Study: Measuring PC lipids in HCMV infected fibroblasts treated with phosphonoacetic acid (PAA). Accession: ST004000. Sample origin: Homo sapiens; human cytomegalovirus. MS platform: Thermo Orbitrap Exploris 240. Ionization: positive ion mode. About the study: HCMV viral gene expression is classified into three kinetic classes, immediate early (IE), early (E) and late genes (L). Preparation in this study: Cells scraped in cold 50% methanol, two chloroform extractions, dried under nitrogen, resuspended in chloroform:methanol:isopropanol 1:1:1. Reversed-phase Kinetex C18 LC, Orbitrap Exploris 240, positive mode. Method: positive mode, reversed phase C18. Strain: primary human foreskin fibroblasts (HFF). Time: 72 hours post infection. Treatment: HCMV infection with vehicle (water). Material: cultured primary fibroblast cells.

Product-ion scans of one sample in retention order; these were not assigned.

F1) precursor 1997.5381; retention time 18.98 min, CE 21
strong (>30%): 156.5809 173.9239 220.9698 270.1812 302.0170 754.7029 1427.1913

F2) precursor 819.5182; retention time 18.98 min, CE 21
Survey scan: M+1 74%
strong (>30%): 103.8808 104.0907 142.0038 156.1747 624.7606

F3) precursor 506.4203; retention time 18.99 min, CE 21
strong (>30%): 85.9472 95.0252 105.0434 116.1071 482.4128

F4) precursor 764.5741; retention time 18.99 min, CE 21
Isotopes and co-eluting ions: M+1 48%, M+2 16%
strong (>30%): 102.1276 764.5736

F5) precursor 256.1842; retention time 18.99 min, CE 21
strong (>30%): 256.1841
weak (<5%): 88.0756 125.1074 194.0094

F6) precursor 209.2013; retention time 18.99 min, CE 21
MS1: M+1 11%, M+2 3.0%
strong (>30%): 209.2010
weak (<5%): 149.0233 167.0340

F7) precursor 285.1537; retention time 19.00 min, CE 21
strong (>30%): 116.9659 159.0131 201.0606 243.1065 285.1534
medium (5-30%): 50.9137 118.8470 120.1296 193.2221 195.0209 241.0919

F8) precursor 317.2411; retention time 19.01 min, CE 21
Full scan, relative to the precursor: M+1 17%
strong (>30%): 102.1277
medium (5-30%): 98.0195 103.8803 123.0660 157.9092 173.9771

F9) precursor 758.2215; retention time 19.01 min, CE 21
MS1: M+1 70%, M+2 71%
strong (>30%): 758.2219
medium (5-30%): 149.0450 281.0513 299.0616 341.0178 355.0700 359.0287 415.0363 429.0888 503.1089
weak (<5%): 116.8779 121.9533 221.0840 239.0956 322.8530 408.8072 437.7679 608.3733

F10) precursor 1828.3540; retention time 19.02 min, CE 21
strong (>30%): 153.1849 161.9068 198.9690 205.1380 216.8703 217.3785 681.1591 1039.1299 1248.1124 1672.1163 1740.6520

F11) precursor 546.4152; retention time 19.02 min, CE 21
strong (>30%): 73.1031 76.0227 97.8953 121.8424 138.0759 156.1382 414.8749 461.0331

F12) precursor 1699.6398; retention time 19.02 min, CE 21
strong (>30%): 160.8973 190.5078 243.6899 486.4678 980.8705 984.5646 1191.7063
